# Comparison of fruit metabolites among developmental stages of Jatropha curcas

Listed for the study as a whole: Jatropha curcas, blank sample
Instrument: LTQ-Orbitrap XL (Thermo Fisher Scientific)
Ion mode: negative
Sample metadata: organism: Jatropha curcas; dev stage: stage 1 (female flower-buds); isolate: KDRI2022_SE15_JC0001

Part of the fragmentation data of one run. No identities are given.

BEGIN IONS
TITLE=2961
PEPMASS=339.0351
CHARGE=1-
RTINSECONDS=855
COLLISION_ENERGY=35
168.957 999
END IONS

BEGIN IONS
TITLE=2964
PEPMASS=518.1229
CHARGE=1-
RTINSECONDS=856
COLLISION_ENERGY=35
169.090 999
347.928 84
482.119 60
500.090 57
END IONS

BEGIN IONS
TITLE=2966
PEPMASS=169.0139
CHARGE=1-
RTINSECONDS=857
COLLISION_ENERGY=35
125.027 999
END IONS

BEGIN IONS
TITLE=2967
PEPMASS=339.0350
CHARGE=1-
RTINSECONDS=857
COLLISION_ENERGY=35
125.114 14
168.971 999
END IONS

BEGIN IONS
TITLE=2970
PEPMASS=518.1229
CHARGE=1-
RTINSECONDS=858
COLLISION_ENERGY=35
169.079 999
347.998 98
473.320 22
482.256 26
500.040 49
END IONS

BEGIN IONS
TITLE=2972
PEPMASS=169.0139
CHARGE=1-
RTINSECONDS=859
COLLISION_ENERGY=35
125.020 999
END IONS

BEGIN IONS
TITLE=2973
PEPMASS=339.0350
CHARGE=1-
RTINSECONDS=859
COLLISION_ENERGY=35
125.120 16
169.009 999
END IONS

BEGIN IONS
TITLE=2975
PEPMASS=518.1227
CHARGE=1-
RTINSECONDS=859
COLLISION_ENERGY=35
169.032 999
270.143 16
348.035 52
473.068 21
482.041 28
500.125 52
END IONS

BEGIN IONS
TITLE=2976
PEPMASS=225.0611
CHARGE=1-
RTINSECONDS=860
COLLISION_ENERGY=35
179.135 999
181.093 30
END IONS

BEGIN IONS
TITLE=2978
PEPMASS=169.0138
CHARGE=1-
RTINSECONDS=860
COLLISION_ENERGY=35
125.007 999
END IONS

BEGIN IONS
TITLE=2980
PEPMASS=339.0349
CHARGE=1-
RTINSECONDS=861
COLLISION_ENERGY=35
169.013 999
END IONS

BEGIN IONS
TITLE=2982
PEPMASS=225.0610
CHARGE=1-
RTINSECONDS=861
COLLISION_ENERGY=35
167.123 12
179.077 999
181.103 22
END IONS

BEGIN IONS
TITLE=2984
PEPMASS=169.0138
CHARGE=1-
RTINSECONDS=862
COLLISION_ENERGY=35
125.040 999
END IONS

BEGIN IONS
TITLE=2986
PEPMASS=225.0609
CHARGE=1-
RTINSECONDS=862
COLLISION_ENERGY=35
179.074 999
181.051 23
207.120 11
END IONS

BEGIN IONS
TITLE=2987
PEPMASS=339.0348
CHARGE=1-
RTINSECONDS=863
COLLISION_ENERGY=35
125.107 17
169.031 999
241.027 17
END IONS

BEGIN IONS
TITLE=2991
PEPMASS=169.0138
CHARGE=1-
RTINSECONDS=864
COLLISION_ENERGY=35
125.006 999
END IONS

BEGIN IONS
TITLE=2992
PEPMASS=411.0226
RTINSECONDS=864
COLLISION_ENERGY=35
125.059 20
139.031 12
169.069 107
240.976 999
249.122 29
267.194 27
308.964 32
331.066 82
367.091 36
393.072 24
END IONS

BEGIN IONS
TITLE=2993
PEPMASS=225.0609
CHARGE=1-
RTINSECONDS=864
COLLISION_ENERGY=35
179.044 999
181.002 13
206.955 14
END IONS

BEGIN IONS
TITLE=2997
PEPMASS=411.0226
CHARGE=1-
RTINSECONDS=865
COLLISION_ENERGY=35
125.152 15
139.117 10
169.046 103
223.024 10
241.022 999
249.101 14
267.115 15
308.963 22
331.052 87
367.085 36
392.995 23
END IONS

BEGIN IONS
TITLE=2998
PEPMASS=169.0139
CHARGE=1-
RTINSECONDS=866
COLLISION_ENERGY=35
125.010 999
END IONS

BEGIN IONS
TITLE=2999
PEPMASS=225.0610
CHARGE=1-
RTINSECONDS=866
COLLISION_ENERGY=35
179.070 999
181.028 16
207.166 18
END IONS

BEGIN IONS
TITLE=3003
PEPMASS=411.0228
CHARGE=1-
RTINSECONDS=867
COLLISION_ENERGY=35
125.121 17
138.995 12
169.026 106
240.995 999
249.063 12
308.960 10
331.128 93
367.002 33
393.095 23
END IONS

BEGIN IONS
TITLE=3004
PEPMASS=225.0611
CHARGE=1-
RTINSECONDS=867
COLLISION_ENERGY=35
178.993 999
181.148 17
207.094 17
END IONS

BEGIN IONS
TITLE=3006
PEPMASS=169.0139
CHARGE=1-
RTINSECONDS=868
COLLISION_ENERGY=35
125.030 999
END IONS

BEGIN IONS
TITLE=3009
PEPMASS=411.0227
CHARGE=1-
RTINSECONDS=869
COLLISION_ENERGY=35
125.092 13
139.128 11
169.120 110
223.012 13
241.030 999
331.091 89
367.120 29
393.100 25
END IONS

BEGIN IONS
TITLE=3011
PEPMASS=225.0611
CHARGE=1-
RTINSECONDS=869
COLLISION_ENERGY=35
179.070 999
181.071 43
END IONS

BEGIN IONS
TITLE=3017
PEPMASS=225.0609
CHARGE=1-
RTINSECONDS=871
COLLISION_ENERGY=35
179.063 999
181.011 149
207.066 21
END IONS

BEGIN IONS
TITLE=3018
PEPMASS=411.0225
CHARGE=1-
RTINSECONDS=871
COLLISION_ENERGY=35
125.139 17
169.120 112
223.050 10
241.025 999
249.076 24
267.100 23
308.930 34
331.087 85
367.127 35
392.910 20
END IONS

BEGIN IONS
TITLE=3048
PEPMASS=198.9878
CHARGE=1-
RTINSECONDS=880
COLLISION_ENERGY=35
82.996 705
111.085 730
126.912 999
155.061 256
181.105 15
END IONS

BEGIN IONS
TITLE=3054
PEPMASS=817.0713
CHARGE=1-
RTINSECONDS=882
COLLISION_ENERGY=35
365.823 115
418.872 85
436.347 133
491.025 109
581.207 178
582.615 226
641.725 133
672.996 80
718.221 103
729.311 104
763.133 115
772.407 296
773.195 999
798.974 774
END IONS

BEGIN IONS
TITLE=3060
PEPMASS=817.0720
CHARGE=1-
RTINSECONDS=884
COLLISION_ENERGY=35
335.092 111
441.121 89
451.094 147
468.908 245
582.689 146
599.101 231
700.235 139
728.962 325
739.092 283
742.542 146
744.966 185
771.021 96
780.372 96
798.823 999
END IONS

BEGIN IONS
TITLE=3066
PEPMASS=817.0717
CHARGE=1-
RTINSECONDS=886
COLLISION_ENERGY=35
275.254 84
346.955 80
481.137 76
559.165 107
583.192 180
646.254 59
727.088 92
755.187 101
758.056 62
763.035 73
772.834 257
780.572 79
798.809 999
807.268 114
END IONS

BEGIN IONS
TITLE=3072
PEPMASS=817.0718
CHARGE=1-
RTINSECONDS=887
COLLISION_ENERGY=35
406.751 130
568.933 151
678.619 422
705.039 195
719.158 137
725.790 151
734.833 211
743.076 122
762.243 130
768.490 217
772.884 999
776.810 306
798.881 818
807.361 203
END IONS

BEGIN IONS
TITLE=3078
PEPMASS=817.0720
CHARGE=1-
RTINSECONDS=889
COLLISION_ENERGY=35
301.149 170
325.763 205
581.162 133
581.783 128
583.094 137
725.682 164
727.118 156
730.657 150
753.024 376
754.932 188
767.856 260
773.020 999
798.138 236
798.817 706
END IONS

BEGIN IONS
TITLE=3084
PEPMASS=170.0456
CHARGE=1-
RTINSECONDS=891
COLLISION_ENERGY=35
70.025 69
84.055 24
108.144 10
110.035 215
126.027 999
152.038 134
END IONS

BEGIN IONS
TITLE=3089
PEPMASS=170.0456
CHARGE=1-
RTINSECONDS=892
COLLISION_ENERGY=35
70.072 60
84.097 27
110.002 204
125.146 49
126.041 999
152.032 139
END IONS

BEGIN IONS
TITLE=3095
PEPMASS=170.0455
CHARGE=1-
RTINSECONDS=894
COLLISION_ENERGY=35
70.082 66
84.118 24
110.049 216
125.058 39
126.150 999
152.056 141
END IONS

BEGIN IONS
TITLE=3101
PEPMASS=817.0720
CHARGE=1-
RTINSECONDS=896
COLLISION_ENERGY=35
271.011 95
465.188 175
571.448 112
627.175 118
672.331 164
673.155 140
701.163 95
745.150 206
755.002 178
784.730 169
798.889 999
799.890 106
807.151 307
807.764 123
END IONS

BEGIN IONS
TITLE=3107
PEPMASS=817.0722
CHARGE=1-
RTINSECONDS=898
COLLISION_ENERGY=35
300.915 283
430.212 137
483.211 198
560.586 117
646.647 178
683.667 131
729.229 107
744.880 567
772.928 665
774.815 163
776.961 233
785.347 243
791.265 155
798.981 999
END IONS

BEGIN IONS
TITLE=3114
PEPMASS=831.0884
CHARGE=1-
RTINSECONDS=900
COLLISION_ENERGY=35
301.053 172
346.983 91
406.969 85
589.194 68
607.135 140
611.299 56
705.140 60
729.032 110
767.642 104
799.430 77
800.327 107
801.483 83
812.366 225
813.026 999
END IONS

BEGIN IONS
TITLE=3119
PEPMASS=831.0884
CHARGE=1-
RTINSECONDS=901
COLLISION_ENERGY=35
426.739 57
457.257 46
563.360 63
608.771 101
610.774 39
611.393 40
724.996 67
732.898 50
737.966 176
753.188 40
772.747 53
787.012 185
812.144 175
812.771 999
END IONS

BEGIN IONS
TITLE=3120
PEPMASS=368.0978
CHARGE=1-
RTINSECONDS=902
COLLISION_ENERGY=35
162.208 14
206.089 999
248.052 637
278.128 938
308.085 798
331.758 16
338.032 139
349.890 298
END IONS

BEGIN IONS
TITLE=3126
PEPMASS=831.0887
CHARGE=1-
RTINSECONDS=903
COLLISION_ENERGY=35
495.427 153
608.009 59
611.074 62
653.025 58
701.062 70
732.088 58
738.250 89
740.948 227
741.650 58
753.075 126
758.887 62
787.381 88
794.766 141
812.807 999
END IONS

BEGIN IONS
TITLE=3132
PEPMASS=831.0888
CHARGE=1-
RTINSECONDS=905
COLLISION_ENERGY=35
481.138 135
616.153 149
645.159 82
669.166 85
740.798 90
742.957 127
754.665 147
767.834 90
769.098 110
786.890 90
794.975 311
801.101 85
812.256 301
812.954 999
END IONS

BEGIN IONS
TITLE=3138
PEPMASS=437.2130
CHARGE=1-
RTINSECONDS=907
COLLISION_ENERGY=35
218.106 999
END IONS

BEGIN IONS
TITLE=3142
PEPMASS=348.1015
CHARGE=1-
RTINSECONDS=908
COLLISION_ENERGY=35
206.999 999
270.181 14
302.039 17
304.071 852
END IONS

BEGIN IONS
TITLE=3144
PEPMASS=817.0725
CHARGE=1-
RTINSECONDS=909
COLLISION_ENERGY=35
304.075 103
428.279 63
581.486 94
622.373 80
665.893 59
684.328 100
702.592 72
737.063 94
744.685 72
754.850 84
766.803 111
772.890 109
789.070 104
798.888 999
END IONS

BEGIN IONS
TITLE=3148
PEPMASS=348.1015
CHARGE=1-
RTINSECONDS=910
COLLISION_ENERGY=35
207.069 999
304.050 786
END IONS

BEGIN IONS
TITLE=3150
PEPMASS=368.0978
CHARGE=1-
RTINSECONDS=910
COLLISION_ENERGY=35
206.061 876
248.103 540
277.298 165
278.018 999
289.972 13
307.878 836
331.995 37
337.921 126
349.921 271
END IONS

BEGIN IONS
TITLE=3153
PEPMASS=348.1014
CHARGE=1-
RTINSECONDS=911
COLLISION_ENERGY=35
207.021 999
304.093 869
END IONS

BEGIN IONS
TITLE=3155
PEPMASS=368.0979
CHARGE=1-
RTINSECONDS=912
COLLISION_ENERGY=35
206.045 713
248.073 459
277.899 999
307.949 693
332.098 57
338.059 102
350.013 251
END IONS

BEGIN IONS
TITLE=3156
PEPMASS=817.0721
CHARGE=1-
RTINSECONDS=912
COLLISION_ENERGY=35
418.106 311
589.747 90
617.368 121
668.858 113
684.360 152
727.870 434
738.441 121
759.021 144
772.570 129
773.233 193
798.695 999
799.369 631
802.777 98
807.887 91
END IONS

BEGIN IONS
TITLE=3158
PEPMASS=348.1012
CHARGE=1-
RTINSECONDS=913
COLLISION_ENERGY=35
207.071 999
304.074 872
END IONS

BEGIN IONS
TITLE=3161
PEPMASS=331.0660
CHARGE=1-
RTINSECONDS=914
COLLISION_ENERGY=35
125.020 42
169.002 999
END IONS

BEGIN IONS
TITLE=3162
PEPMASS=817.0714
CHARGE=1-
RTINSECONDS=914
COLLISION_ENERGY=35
248.260 102
478.924 122
534.307 79
535.637 136
581.351 101
583.195 106
624.222 95
630.624 75
762.110 106
768.552 117
773.301 150
795.108 70
798.976 999
808.132 131
END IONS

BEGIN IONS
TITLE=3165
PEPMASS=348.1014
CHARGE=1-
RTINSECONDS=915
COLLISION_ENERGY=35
207.134 999
304.081 830
END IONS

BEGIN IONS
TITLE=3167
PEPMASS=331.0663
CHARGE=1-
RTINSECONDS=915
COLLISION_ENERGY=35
125.051 41
168.990 999
END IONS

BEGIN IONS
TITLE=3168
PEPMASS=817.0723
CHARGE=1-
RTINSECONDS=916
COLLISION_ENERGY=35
593.514 63
671.280 90
749.513 84
755.014 63
756.031 63
772.405 87
773.502 59
780.306 52
780.945 225
783.444 76
784.689 53
797.057 76
798.858 999
799.869 87
END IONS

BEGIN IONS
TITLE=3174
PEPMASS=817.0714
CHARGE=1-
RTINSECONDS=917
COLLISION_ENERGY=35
269.084 95
303.225 110
608.338 133
648.268 155
724.056 166
754.185 285
755.190 170
759.937 132
771.268 197
780.927 196
786.406 156
789.211 125
798.694 999
799.358 284
END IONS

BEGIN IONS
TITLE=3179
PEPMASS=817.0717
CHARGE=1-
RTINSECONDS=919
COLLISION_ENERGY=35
318.987 140
581.151 207
596.561 104
692.982 200
724.076 586
733.359 103
743.838 109
744.624 163
755.412 119
762.929 178
781.294 87
784.946 115
798.211 158
798.976 999
END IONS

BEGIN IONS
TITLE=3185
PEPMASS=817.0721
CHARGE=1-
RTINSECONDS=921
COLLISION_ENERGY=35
387.106 134
569.212 141
628.751 234
657.029 172
723.235 149
724.279 133
725.487 152
736.088 180
754.684 480
755.979 183
772.916 902
780.539 194
798.232 496
799.065 999
END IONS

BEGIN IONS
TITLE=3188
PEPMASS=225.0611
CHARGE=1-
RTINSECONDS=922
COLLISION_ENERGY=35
178.578 88
179.182 999
END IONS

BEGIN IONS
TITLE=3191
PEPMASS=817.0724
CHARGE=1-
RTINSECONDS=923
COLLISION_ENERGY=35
303.903 163
486.836 158
581.237 163
592.169 139
631.290 186
661.388 106
714.799 107
740.378 112
743.524 510
755.088 113
773.110 246
780.908 130
798.453 999
799.121 903
END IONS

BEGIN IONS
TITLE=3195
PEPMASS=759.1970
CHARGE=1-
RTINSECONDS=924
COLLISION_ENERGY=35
269.161 32
419.156 33
549.120 742
579.063 693
609.144 311
621.037 241
633.190 38
639.062 999
651.198 260
668.983 849
681.087 98
699.091 95
723.202 65
741.043 208
END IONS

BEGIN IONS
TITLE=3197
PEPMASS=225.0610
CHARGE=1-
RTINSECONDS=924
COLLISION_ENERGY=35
178.987 999
END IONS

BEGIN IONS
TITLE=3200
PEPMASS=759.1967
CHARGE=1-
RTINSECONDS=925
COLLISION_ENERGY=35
419.157 38
549.093 724
561.151 39
579.162 677
591.152 36
609.082 291
620.982 227
639.039 999
651.165 277
668.974 894
681.041 115
699.144 98
723.114 63
741.017 191
END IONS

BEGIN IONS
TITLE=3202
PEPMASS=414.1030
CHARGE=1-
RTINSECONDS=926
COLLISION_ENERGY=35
206.058 111
367.777 999
END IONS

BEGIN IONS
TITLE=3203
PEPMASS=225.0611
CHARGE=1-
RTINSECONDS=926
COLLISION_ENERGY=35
179.074 999
END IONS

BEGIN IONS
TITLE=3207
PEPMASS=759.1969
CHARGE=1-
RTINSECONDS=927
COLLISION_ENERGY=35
419.146 38
549.036 678
579.100 779
591.009 39
609.161 300
621.196 199
638.979 999
651.154 277
668.558 55
669.174 744
681.044 101
699.138 86
723.150 74
741.081 222
END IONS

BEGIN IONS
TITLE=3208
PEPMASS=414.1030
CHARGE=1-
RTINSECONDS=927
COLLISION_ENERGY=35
206.066 130
367.166 142
367.863 999
END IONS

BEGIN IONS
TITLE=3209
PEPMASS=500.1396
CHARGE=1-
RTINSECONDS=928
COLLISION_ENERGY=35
162.079 47
206.020 999
207.131 153
208.182 155
278.076 21
355.923 25
367.375 256
367.986 768
368.892 58
369.877 148
396.234 16
411.918 33
482.491 23
491.105 16
END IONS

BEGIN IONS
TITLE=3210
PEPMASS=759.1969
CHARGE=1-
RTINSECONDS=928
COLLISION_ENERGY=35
549.120 484
579.136 575
580.224 82
609.092 345
621.105 201
639.052 999
640.158 117
651.072 254
669.054 886
670.144 99
681.056 125
699.090 186
723.040 83
741.079 307
END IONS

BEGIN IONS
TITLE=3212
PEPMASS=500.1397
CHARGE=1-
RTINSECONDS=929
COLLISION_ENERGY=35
160.150 48
161.953 97
206.121 957
207.067 179
208.047 136
230.948 19
293.230 16
367.801 999
369.117 111
370.029 144
371.295 15
426.737 14
453.756 17
472.544 18
END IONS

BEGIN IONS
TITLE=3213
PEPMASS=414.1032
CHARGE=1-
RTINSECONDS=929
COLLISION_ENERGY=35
206.087 109
367.829 999
END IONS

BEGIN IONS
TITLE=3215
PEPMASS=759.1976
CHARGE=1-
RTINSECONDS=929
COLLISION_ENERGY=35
419.204 32
549.145 658
579.081 715
591.169 39
609.058 288
621.089 249
639.077 999
651.032 272
663.212 34
669.007 834
681.093 104
699.067 75
723.045 64
741.046 234
END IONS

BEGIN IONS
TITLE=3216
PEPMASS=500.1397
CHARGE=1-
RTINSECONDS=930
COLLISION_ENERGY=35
206.040 999
207.118 381
207.927 701
239.827 154
313.134 175
348.238 239
357.338 122
367.902 850
370.098 498
457.207 134
464.435 175
470.421 168
482.039 115
482.970 115
END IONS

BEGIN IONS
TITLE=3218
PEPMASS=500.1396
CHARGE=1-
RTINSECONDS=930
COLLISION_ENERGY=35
158.900 13
160.114 52
162.105 24
164.067 12
206.051 999
207.099 188
208.080 211
367.280 241
367.910 710
368.957 115
369.912 245
455.429 11
482.162 12
491.173 11
END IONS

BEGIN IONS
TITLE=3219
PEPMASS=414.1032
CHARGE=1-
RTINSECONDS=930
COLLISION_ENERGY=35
206.088 156
367.171 159
367.884 999
END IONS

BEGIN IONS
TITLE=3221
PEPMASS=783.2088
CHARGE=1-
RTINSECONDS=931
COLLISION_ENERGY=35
285.244 115
301.055 133
302.034 86
303.164 136
413.072 73
480.209 82
481.217 257
575.936 47
631.250 103
702.552 49
739.059 163
754.616 113
764.988 999
766.174 70
END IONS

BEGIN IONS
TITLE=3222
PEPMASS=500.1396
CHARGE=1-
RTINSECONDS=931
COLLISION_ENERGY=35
179.108 104
206.186 673
207.078 481
271.895 142
341.079 161
352.278 111
353.819 141
367.899 999
369.105 511
370.132 496
396.200 131
434.061 104
482.505 290
483.477 171
END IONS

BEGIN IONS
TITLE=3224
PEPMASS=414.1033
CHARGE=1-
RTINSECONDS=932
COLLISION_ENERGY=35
206.083 151
367.780 999
END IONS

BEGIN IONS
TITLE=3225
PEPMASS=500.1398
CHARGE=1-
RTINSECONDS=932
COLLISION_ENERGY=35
160.164 47
161.174 14
162.177 32
206.014 999
207.053 320
208.123 232
304.126 25
367.139 60
367.887 773
368.925 237
369.938 390
457.256 15
469.256 23
490.689 17
END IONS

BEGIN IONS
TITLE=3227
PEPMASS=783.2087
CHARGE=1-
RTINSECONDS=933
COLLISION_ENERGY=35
301.211 242
302.056 149
303.198 120
412.091 88
450.798 64
461.198 57
480.004 141
480.941 73
619.656 60
624.361 85
646.414 88
737.163 60
754.926 122
765.001 999
END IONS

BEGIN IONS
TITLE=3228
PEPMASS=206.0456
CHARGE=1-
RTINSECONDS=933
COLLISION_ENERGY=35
160.142 212
162.078 999
188.033 18
END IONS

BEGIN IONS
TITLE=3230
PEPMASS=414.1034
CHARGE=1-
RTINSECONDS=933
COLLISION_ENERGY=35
206.167 169
367.295 215
367.900 999
END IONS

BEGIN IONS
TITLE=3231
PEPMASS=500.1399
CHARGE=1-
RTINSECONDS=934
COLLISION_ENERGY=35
160.101 71
162.084 77
206.028 999
206.989 341
208.138 318
277.886 13
290.964 12
367.259 105
367.876 708
368.898 228
369.881 485
459.983 11
477.170 11
END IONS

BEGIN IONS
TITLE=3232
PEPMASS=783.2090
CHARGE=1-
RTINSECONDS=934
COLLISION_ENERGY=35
301.065 316
302.338 108
303.295 200
332.349 47
401.004 55
457.273 55
460.754 39
479.251 64
481.140 50
574.935 81
630.832 47
702.296 57
747.247 66
764.834 999
END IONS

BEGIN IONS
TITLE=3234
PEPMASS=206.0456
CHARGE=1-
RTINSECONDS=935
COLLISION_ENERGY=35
160.120 213
162.069 999
188.023 22
END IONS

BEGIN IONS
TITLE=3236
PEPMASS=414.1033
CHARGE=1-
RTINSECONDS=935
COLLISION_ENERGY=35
206.039 205
367.324 316
367.930 999
END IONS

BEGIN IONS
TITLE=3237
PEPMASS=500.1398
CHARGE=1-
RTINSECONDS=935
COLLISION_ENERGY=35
160.165 39
162.213 39
188.152 15
205.992 999
207.095 461
208.140 306
293.170 18
366.191 14
367.854 619
368.881 363
369.861 509
412.067 16
453.763 21
468.910 16
END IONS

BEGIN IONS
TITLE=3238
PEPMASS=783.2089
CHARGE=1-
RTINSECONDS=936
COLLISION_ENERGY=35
229.140 149
301.819 209
303.025 95
414.144 78
461.203 84
479.181 66
480.091 198
481.138 240
576.241 59
577.325 72
685.190 56
755.027 76
762.809 137
764.995 999
END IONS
